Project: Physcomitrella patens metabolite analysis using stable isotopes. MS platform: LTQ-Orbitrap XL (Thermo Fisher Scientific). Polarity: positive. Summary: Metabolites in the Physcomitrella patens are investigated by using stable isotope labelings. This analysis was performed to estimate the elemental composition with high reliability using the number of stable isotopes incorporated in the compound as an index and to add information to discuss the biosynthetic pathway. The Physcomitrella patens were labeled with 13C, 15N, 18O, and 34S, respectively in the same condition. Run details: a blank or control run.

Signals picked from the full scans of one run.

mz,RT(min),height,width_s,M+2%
187.964,9.77,1.0e4,146,-
136.953,9.77,9.6e3,37,-
186.981,9.77,8.4e3,27,-
157.159,9.77,5.7e3,203,-
111.117,9.77,5.0e3,154,-
176.930,9.77,4.3e3,50,-
179.070,9.82,2.9e4,283,-
224.128,9.82,2.3e4,11,-
133.086,9.82,2.3e4,128,-
181.011,9.82,1.3e4,219,-
139.112,9.82,8.4e3,426,-
143.143,9.82,6.8e3,156,-
145.122,9.82,5.3e3,234,-
152.016,9.82,4.2e3,328,-
164.948,9.82,4.1e3,32,-
155.011,9.82,4.0e3,112,-
253.954,9.82,4.0e3,68,-
269.284,9.82,3.1e3,76,-
205.107,9.82,3.0e3,68,-
213.923,9.82,2.9e3,26,-
141.127,9.82,2.9e3,107,-
348.070,9.86,2.1e4,11,-
102.055,9.86,3.3e3,47,-
127.075,9.90,2.7e3,112,-
1083.685,9.95,3.4e3,34,-
222.061,9.99,7.9e3,10,-
197.654,9.99,2.7e3,52,-
338.976,10.04,2.8e3,21,-
291.951,10.08,3.0e4,16,-
437.973,10.08,1.9e4,13,-
438.981,10.08,1.1e4,16,-
309.022,10.08,1.0e4,18,-
215.016,10.08,8.3e3,18,-
147.029,10.08,7.9e3,16,-
292.959,10.08,6.2e3,21,-
264.964,10.08,4.5e3,18,-
129.018,10.08,4.5e3,10,-
409.019,10.08,4.0e3,16,-
335.980,10.08,3.1e3,16,-
293.985,10.08,2.8e3,16,-
242.982,10.12,2.6e4,16,-
262.998,10.12,1.5e4,18,-
112.018,10.12,1.0e4,21,-
303.884,10.12,8.6e3,13,-
332.978,10.12,8.0e3,16,-
165.007,10.12,6.3e3,18,-
157.021,10.12,6.1e3,16,-
285.985,10.12,4.1e3,13,-
341.934,10.12,3.6e3,23,-
290.135,10.12,3.3e3,10,-
197.656,10.12,3.0e3,110,-
281.008,10.12,2.9e3,16,-
124.097,10.12,2.7e3,13,-
171.102,10.17,4.0e3,210,-
181.988,10.17,2.8e3,50,-
187.133,10.21,4.1e3,49,-
162.076,10.21,2.7e3,36,-
245.045,10.34,1.9e4,285,-
232.985,10.34,7.7e3,39,-
112.018,10.34,7.4e3,21,-
141.957,10.34,5.5e3,13,-
182.981,10.34,3.0e3,42,-
182.990,10.34,2.7e3,57,-
110.522,10.38,3.7e3,26,-
154.086,10.42,1.0e4,16,-
137.060,10.42,3.0e3,10,-
112.018,10.69,7.4e3,16,-
113.060,10.69,2.9e3,109,-
217.957,10.73,1.0e4,24,-
176.930,10.73,4.3e3,37,-
130.050,10.86,8.1e3,16,-
112.018,10.86,6.8e3,13,-
303.884,10.86,6.3e3,16,-
181.988,10.86,3.3e3,42,-
209.006,10.95,3.7e3,286,-
255.232,11.03,1.8e4,571,-
110.522,11.03,3.2e3,13,-
127.112,11.12,5.6e3,209,-
232.989,11.12,5.1e3,39,-
176.930,11.16,4.0e3,23,-
472.436,11.21,2.9e3,461,-
307.083,11.25,1.6e4,18,-
176.921,11.25,3.2e3,147,-
186.959,11.25,3.1e3,16,-
112.018,11.29,1.6e4,39,-
303.884,11.29,9.3e3,10,-
186.981,11.29,8.9e3,39,-
224.128,11.38,4.2e3,93,-
268.006,11.47,1.1e4,16,-
249.995,11.47,8.2e3,16,-
217.003,11.47,6.5e3,16,-
314.030,11.47,3.4e3,10,-
232.976,11.60,1.0e4,36,-
195.993,11.60,1.0e4,90,-
110.522,11.60,5.5e3,10,-
197.654,11.60,5.3e3,34,-
456.919,11.60,4.0e3,13,-
131.070,11.60,3.7e3,198,-
140.951,11.60,3.6e3,15,-
102.055,11.60,3.6e3,13,-
